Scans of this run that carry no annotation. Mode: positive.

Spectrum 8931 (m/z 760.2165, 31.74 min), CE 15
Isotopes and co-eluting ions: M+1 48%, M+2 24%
	73.0479,117
	147.0665,277
	149.0465,153
	207.0331,309
	209.0298,99
	221.0842,344
	222.0890,121
	223.0816,108
	281.0513,1000
	282.0512,606
	283.0467,487
	326.9649,100
	327.9664,147
	328.9652,103
	341.0211,318
	342.0121,131
	342.0223,164
	343.0118,348
	344.0090,102
	344.0225,102
	355.0703,305
	417.0351,214
	429.0876,140
	430.0915,102
	431.0844,146
	474.9952,110
	505.1060,148
	760.2191,208

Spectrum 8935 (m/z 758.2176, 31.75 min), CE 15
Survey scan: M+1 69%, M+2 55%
	73.0470,50
	147.0662,304
	149.0465,64
	207.0329,219
	221.0839,277
	222.0860,102
	266.9991,116
	281.0512,1000
	282.0470,111
	282.0541,113
	283.0484,176
	324.9834,67
	326.9669,132
	341.0170,543
	342.0184,122
	343.0127,84
	355.0661,135
	356.0692,100
	357.0682,85
	415.0368,136
	416.0337,49
	417.0362,60
	429.0849,208
	430.0906,60
	503.1026,143
	504.1136,55
	505.1076,62
	758.2163,270

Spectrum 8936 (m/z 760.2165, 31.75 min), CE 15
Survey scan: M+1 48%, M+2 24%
	73.0475,156
	147.0656,348
	207.0320,178
	221.0808,94
	221.0872,288
	223.0868,113
	268.9954,98
	281.0515,1000
	282.0516,528
	283.0459,466
	283.0526,125
	284.0480,130
	326.9642,178
	341.0048,86
	341.0134,144
	341.0236,121
	342.0200,354
	343.0150,506
	355.0676,137
	356.0664,93
	357.0682,201
	415.0405,147
	417.0378,133
	430.0880,79
	431.0851,114
	505.1077,202
	760.2114,204
	760.2236,143

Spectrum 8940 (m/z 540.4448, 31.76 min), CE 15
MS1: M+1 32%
	97.0275,205
	114.0358,251
	119.0878,297
	129.0690,340
	132.0492,151
	136.0572,161
	136.0625,1000
	182.1705,143
	204.9106,147
	282.8737,444
	299.9360,205
	300.8835,483
	312.0473,348
	313.9806,193
	322.1578,155
	333.9465,178
	341.9080,166
	349.3021,224
	360.6794,182
	378.8555,155
	397.0183,274
	409.9404,182
	427.0051,340
	444.0252,182
	451.9911,217
	466.9778,209
	472.9722,294
	484.9975,170

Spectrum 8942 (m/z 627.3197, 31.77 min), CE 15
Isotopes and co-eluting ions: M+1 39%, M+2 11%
	96.0802,89
	98.0632,52
	98.9842,53
	114.0375,272
	124.0775,62
	163.9910,51
	164.1204,49
	165.0296,48
	171.7941,43
	176.9901,43
	192.0415,746
	193.0463,59
	222.0508,169
	243.1176,48
	264.0640,888
	265.0668,64
	269.2245,63
	281.0529,62
	323.0740,104
	323.0846,154
	339.2460,48
	341.0912,1000
	341.9657,45
	342.0945,152
	355.0662,64
	453.1826,57
	521.3680,43
	612.1014,51

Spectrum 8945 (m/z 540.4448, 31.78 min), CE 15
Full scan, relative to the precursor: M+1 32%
	105.0695,248
	136.0628,1000
	159.0650,505
	159.1166,272
	177.1083,272
	199.1950,265
	200.9539,240
	207.0335,311
	243.1185,363
	262.9142,272
	269.2212,272
	284.2627,311
	284.3420,278
	287.2372,350
	300.8777,338
	300.8871,671
	312.0457,492
	322.8560,233
	330.0338,693
	365.0220,330
	386.9765,278
	396.9021,343
	445.7929,246
	450.0435,240
	451.9884,583
	452.0069,265
	513.9458,447
	523.4123,350

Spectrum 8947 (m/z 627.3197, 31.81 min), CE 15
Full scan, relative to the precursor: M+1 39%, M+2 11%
	93.0288,33
	93.0698,52
	98.9808,32
	107.0871,49
	114.0379,30
	119.0860,56
	133.0998,32
	134.0430,58
	149.0728,47
	155.0970,34
	165.0303,33
	166.0880,72
	192.0424,680
	193.0439,73
	210.0555,62
	222.0489,222
	243.1144,123
	244.1121,35
	264.0621,639
	265.0654,73
	287.2352,53
	315.0843,32
	323.0836,108
	341.0916,1000
	342.0956,93
	343.0898,167
	433.2845,38
	627.3225,32

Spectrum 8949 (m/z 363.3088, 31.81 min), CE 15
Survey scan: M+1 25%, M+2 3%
	52.9775,245
	97.0383,440
	123.9488,329
	129.9100,238
	131.8860,287
	133.9875,259
	149.0255,881
	176.9891,237
	179.8939,259
	180.0692,342
	197.1224,259
	203.2221,231
	220.8494,273
	220.9580,308
	224.0152,245
	232.8073,259
	234.0981,406
	263.9869,224
	281.0011,280
	296.1650,224
	299.2547,1000
	305.0948,287
	307.2736,238
	311.2748,329
	315.2936,273
	347.9514,510
	355.2807,434
	361.7108,245

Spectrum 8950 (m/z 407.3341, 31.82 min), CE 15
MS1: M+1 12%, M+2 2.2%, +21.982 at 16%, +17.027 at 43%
	74.9224,292
	90.0554,352
	139.0356,448
	149.0221,323
	150.0270,321
	170.9331,281
	171.9569,260
	195.1238,500
	208.8655,156
	224.1034,219
	237.1490,375
	256.1084,1000
	265.1452,594
	308.8253,167
	309.0270,208
	312.7379,208
	314.1115,375
	333.7073,167
	340.0188,167
	341.9198,562
	342.9585,156
	344.9413,490
	351.2375,156
	359.7009,448
	361.1774,240
	367.7251,271
	376.8828,198
	407.3383,156

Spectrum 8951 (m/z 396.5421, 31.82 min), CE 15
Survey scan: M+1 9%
	117.0704,91
	136.0615,125
	181.1213,58
	184.1013,51
	215.9357,56
	217.1323,58
	219.2290,107
	224.1414,66
	232.0242,69
	249.2174,107
	252.0885,51
	262.7758,132
	291.2074,66
	296.2878,349
	296.2977,1000
	297.2166,69
	297.2959,295
	297.3026,322
	298.9295,66
	308.2937,84
	315.1581,64
	320.8874,76
	323.2327,66
	324.2667,74
	362.2366,58
	369.0245,147
	379.2243,112
	381.2955,76

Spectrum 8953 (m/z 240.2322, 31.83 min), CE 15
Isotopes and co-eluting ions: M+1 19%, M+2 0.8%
	65.0602,395
	105.0706,253
	132.9388,333
	147.0782,278
	151.0539,347
	184.0301,387
	192.9774,239
	197.0366,225
	202.7653,492
	209.0267,200
	213.0408,360
	213.0536,387
	214.1961,827
	222.0844,547
	225.0365,1000
	226.0543,238
	240.2353,493

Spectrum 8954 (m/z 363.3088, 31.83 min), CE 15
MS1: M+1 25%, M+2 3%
	69.0708,108
	79.0561,175
	89.0626,217
	93.0342,284
	133.0644,270
	149.0236,1000
	183.0815,197
	186.1382,219
	260.9970,255
	332.3015,175
	335.3241,219

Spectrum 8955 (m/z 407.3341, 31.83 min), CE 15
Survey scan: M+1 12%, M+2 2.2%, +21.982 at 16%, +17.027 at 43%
	95.0859,932
	105.0706,432
	120.0404,659
	133.1011,614
	151.0735,1000
	152.0831,364
	167.0859,341
	186.9993,591
	214.0755,614
	248.2261,477
	252.8815,341
	269.8952,636
	278.2856,818
	326.9686,386
	330.0563,318
	351.0779,705
	373.3028,796
	396.3263,591

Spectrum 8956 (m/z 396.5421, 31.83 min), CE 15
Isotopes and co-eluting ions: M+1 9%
	81.0698,25
	95.0872,47
	132.0617,31
	136.0634,102
	172.1124,22
	219.9627,31
	233.0875,23
	249.7902,46
	296.2932,1000
	297.2923,31
	297.2982,79
	300.8818,38
	341.1776,43
	357.2797,24

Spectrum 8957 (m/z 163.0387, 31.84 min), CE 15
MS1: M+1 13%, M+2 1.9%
	90.9824,428
	93.0701,743
	103.0558,743
	133.0575,571
	135.0601,543
	163.0370,1000

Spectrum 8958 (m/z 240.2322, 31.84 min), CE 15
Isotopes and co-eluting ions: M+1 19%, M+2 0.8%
	111.0765,562
	128.1058,1000
	133.1028,544
	155.0850,299
	156.0560,281
	165.0693,983
	178.0267,439
	182.1899,334
	184.0373,931
	193.0146,421
	194.0670,720
	198.9431,474
	208.0331,439
	210.1078,263
	213.0389,983
	225.0408,738
	240.2297,772

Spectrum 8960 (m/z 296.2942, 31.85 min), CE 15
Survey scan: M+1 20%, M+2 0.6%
	60.0272,92
	73.9366,121
	95.0868,87
	97.1013,79
	137.9682,75
	138.8421,119
	151.1454,71
	167.0746,60
	171.9328,87
	174.9596,110
	182.8759,73
	205.0008,94
	205.0139,67
	228.8205,75
	233.0808,69
	234.8728,71
	235.7980,65
	236.2162,73
	247.1149,104
	255.1350,81
	267.0290,120
	267.0381,157
	268.0505,67
	271.0957,77
	275.0041,65
	280.2217,81
	289.9500,114
	296.2958,1000

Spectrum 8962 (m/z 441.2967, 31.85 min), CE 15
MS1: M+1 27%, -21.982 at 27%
	72.9253,79
	100.0124,196
	119.0872,370
	124.9949,132
	159.0788,206
	159.1357,95
	165.0412,243
	175.0146,95
	190.9968,185
	202.1732,90
	214.9265,180
	232.8341,153
	256.0946,175
	256.1101,138
	295.0615,196
	322.0261,153
	366.2500,95
	371.1030,153
	376.9508,153
	379.1759,138
	410.8682,460
	413.2411,95
	420.0038,90
	424.3580,101
	425.3055,106
	425.3355,90
	426.0385,169
	441.2967,1000

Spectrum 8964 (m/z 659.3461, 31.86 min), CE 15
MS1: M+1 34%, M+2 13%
	72.0482,22
	99.0569,33
	164.1440,23
	177.1181,30
	184.0983,64
	229.1898,21
	243.1151,124
	261.1269,282
	263.1212,38
	334.1647,51
	368.3332,23
	372.0869,22
	383.1418,24
	423.3203,23
	473.0967,21
	521.3103,50
	521.3304,25
	547.3527,1000
	548.3524,138
	548.3661,45
	549.3506,34
	549.3704,31
	569.9634,26
	633.4202,21
	653.9420,22

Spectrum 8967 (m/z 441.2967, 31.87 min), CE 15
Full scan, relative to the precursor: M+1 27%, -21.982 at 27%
	95.0867,140
	122.1032,123
	130.0813,83
	163.0624,48
	189.0477,58
	189.1258,40
	241.1591,93
	250.9875,80
	313.2715,53
	325.2778,38
	341.0178,80
	350.2961,53
	359.0292,40
	381.2786,68
	413.1097,58
	422.3372,63
	425.3039,38
	441.2945,1000

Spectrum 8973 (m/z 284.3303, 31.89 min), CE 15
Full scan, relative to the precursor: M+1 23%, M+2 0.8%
	79.0523,41
	125.9587,52
	131.0844,47
	144.0826,79
	149.1310,59
	154.0772,71
	158.1802,84
	170.9315,39
	184.8593,42
	185.0585,42
	190.9427,54
	199.1059,57
	228.1058,47
	241.0744,34
	256.2592,54
	265.2485,39
	267.0267,74
	268.3020,61
	271.1181,39
	284.3299,1000

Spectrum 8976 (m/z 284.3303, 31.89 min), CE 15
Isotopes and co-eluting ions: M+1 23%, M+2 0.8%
	97.0652,68
	112.8990,65
	125.0979,48
	131.0880,94
	148.0163,42
	155.0855,68
	158.9275,59
	165.0721,50
	172.1094,94
	179.0917,79
	179.9906,42
	189.1259,119
	200.1967,130
	201.1673,108
	211.1361,207
	213.0377,116
	227.0871,62
	232.9310,88
	240.2319,68
	242.0387,42
	252.1752,62
	266.2470,40
	268.2961,184
	284.3293,1000

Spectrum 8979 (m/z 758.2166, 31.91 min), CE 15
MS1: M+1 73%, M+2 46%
	150.8482,180
	189.9883,116
	221.0779,152
	221.0843,512
	281.0500,1000
	282.0491,314
	282.0558,202
	283.0467,127
	326.9628,123
	327.9666,151
	341.0167,566
	342.0166,281
	355.0665,288
	375.3244,130
	399.0938,120
	415.0357,251
	416.0391,148
	434.0899,254
	503.1095,259
	541.1337,139
	584.5083,162
	601.8363,137
	607.9181,144
	709.2656,160
	723.5036,150
	747.6454,144
	758.2086,152
	758.2231,535

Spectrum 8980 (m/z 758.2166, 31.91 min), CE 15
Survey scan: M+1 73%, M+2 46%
	122.0913,112
	147.0682,288
	148.0655,226
	221.0813,456
	221.0897,120
	223.0784,126
	268.9946,96
	281.0514,1000
	282.0449,305
	326.9611,141
	326.9680,150
	341.0080,107
	341.0227,458
	342.0129,134
	353.0629,108
	355.0718,296
	356.0681,179
	415.0330,213
	416.0302,105
	486.5961,121
	503.1066,255
	509.9435,92
	632.0132,94
	711.8815,182
	725.5832,184
	732.4706,99
	758.2062,93
	758.2237,205

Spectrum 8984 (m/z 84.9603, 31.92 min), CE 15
	51.4829,489
	53.4428,468
	53.6317,451
	54.8504,1000
	58.8167,532
	61.4837,298
	63.0777,404
	64.7756,787
	65.1843,787
	66.7278,340
	68.9850,319
	69.7043,723

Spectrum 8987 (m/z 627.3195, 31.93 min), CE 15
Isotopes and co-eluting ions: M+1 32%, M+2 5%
	67.0546,54
	85.0660,44
	100.8929,45
	114.0347,46
	114.0386,51
	119.0852,64
	124.0736,42
	133.0998,45
	149.0774,41
	166.0844,112
	175.0550,61
	192.0418,926
	210.0526,82
	222.0509,147
	243.1179,105
	264.0631,1000
	265.0666,50
	323.0787,151
	323.0886,86
	324.0922,48
	341.0924,847
	342.0929,72
	343.0921,64
	344.0981,40
	374.7348,39
	395.3007,46
	396.0783,61
	518.6744,47

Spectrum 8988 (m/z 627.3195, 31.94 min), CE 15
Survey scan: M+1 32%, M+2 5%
	98.0233,29
	98.9835,30
	102.0365,27
	114.0378,79
	124.0737,41
	192.0384,239
	192.0432,768
	193.0409,35
	193.0482,28
	203.1811,34
	210.0536,42
	222.0528,336
	223.0519,26
	243.1144,130
	264.0627,802
	265.0632,43
	269.2220,46
	323.0786,55
	323.0911,42
	341.0919,1000
	342.0981,52
	343.0800,65
	343.0913,65
	364.0517,31
	529.5663,35
	606.7119,34
	609.6010,27
	627.3217,52

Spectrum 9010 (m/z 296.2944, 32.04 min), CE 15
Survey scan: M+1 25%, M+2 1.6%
	95.0864,712
	100.9321,172
	144.0537,368
	199.1001,1000
	223.1143,471
	231.0832,483
	288.7688,276
	296.2911,454
	296.2972,489

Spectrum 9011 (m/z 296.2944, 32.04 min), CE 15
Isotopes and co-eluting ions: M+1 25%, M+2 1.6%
	110.0708,143
	135.1166,71
	155.0697,84
	158.9204,168
	163.9173,118
	199.9251,63
	204.1140,84
	278.1471,105
	296.2909,292
	296.2964,1000

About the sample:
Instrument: Waters SYNAPT G2-S
